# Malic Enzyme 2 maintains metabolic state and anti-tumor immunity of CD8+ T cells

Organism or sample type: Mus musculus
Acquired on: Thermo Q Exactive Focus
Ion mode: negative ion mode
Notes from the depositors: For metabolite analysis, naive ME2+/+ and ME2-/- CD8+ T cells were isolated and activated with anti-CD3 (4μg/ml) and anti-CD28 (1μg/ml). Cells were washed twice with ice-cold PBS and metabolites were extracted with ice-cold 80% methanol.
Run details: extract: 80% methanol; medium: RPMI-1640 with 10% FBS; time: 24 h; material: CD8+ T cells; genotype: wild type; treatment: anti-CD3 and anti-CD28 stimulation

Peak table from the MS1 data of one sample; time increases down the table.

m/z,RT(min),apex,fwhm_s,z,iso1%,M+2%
837.959,14.76,9.1e5,27,-,-,-
900.023,14.76,9.0e5,8,-,-,-
475.991,14.76,8.9e5,5,-,-,-
644.934,14.76,7.8e5,8,-,-,-
672.946,14.78,2.3e6,15,-,-,-
736.016,14.78,2.0e6,8,-,-,-
582.969,14.78,1.8e6,14,-,-,-
652.949,14.78,1.6e6,10,-,-,-
818.020,14.78,1.4e6,9,-,-,-
820.921,14.78,1.4e6,10,-,-,-
584.944,14.78,1.2e6,9,-,-,-
633.455,14.78,1.1e6,14,-,-,-
849.941,14.78,1.1e6,10,-,-,-
726.937,14.78,9.9e5,8,-,-,-
612.003,14.78,9.6e5,7,-,-,-
720.472,14.78,9.2e5,14,-,-,-
767.939,14.78,8.9e5,15,-,-,-
707.948,14.78,8.9e5,10,-,-,-
717.954,14.78,8.0e5,16,-,-,-
649.948,14.78,4.5e5,10,-,-,-
623.970,14.80,2.1e6,16,-,-,-
580.961,14.80,1.7e6,9,-,-,-
918.956,14.80,1.6e6,21,-,-,-
604.476,14.80,1.2e6,6,-,-,-
984.927,14.80,8.9e5,19,-,-,-
791.942,14.80,8.8e5,11,-,-,-
861.922,14.80,8.0e5,13,-,-,-
592.453,14.80,7.7e5,18,-,-,-
899.941,14.80,7.4e5,8,-,-,-
676.952,14.80,7.3e5,8,-,-,-
802.474,14.80,6.0e5,8,-,-,-
523.002,14.80,5.4e5,11,-,-,-
754.949,14.81,2.1e6,20,-,-,-
305.029,14.81,2.1e6,14,-,-,-
943.967,14.81,1.4e6,19,-,-,-
705.973,14.81,1.3e6,16,-,-,-
775.954,14.81,1.1e6,13,-,-,-
678.969,14.81,1.0e6,23,-,-,-
734.953,14.81,8.3e5,17,-,-,-
530.973,14.81,8.2e5,16,-,-,-
657.963,14.81,8.1e5,10,-,-,-
600.971,14.81,7.6e5,8,-,-,-
731.952,14.81,6.1e5,11,-,-,-
799.957,14.81,5.3e5,6,-,-,-
79.440,14.81,5.1e5,10,-,-,-
306.021,14.81,5.1e5,7,-,-,-
797.460,14.81,5.1e5,13,-,-,-
836.952,14.83,2.3e6,14,-,-,-
396.973,14.83,2.1e6,45,-,-,-
902.925,14.83,1.4e6,17,-,-,-
292.011,14.83,1.3e6,40,-,-,-
821.464,14.83,1.3e6,11,-,-,-
403.001,14.83,1.2e6,21,-,-,-
248.997,14.83,8.6e5,46,-,-,-
842.976,14.83,7.3e5,8,2,80,-
470.024,14.83,6.2e5,8,-,-,-
693.978,14.83,6.2e5,16,-,-,-
931.944,14.83,5.4e5,8,-,-,-
697.958,14.85,2.2e6,14,-,-,-
738.960,14.85,2.0e6,18,-,-,-
768.481,14.85,1.8e6,21,-,-,-
750.941,14.85,9.4e5,15,-,-,-
637.968,14.85,8.7e5,26,-,-,-
912.996,14.85,7.8e5,13,-,-,-
561.982,14.85,7.2e5,26,-,-,-
946.950,14.85,7.2e5,19,-,-,-
276.992,14.85,5.8e5,32,-,-,-
387.010,14.87,1.6e6,16,-,-,-
686.521,14.87,1.1e6,11,-,-,-
808.941,14.87,8.4e5,18,-,-,-
755.957,14.89,1.8e6,14,-,-,-
381.010,14.89,1.8e6,37,-,-,-
686.478,14.89,1.6e6,22,-,-,-
861.964,14.89,1.5e6,17,-,-,-
902.965,14.89,1.5e6,18,-,-,-
562.972,14.89,1.4e6,15,-,-,-
780.462,14.89,1.3e6,14,-,-,-
141.009,14.89,1.2e6,18,-,-,-
727.981,14.89,1.0e6,14,-,-,-
743.974,14.89,9.0e5,39,-,-,-
665.473,14.89,8.0e5,18,-,-,-
143.024,14.89,7.8e5,8,-,-,-
643.985,14.89,7.8e5,19,-,-,-
944.469,14.89,7.1e5,8,-,-,-
807.992,14.89,7.0e5,23,-,-,-
76.256,14.89,6.5e5,19,-,-,-
602.484,14.89,4.2e5,5,-,-,-
631.957,14.91,2.0e6,13,-,-,-
809.483,14.91,1.2e6,31,2,69,-
505.989,14.91,1.0e6,8,-,-,-
650.491,14.91,8.1e5,11,-,-,-
608.988,14.91,8.1e5,30,-,-,-
862.466,14.91,7.7e5,25,-,-,-
766.492,14.91,7.1e5,8,-,-,-
802.954,14.91,7.0e5,19,-,-,-
864.947,14.91,6.8e5,15,-,-,-
914.946,14.91,6.7e5,13,-,-,-
463.013,14.93,2.2e6,21,-,-,-
820.964,14.93,2.1e6,19,-,-,-
495.007,14.93,1.9e6,17,-,-,-
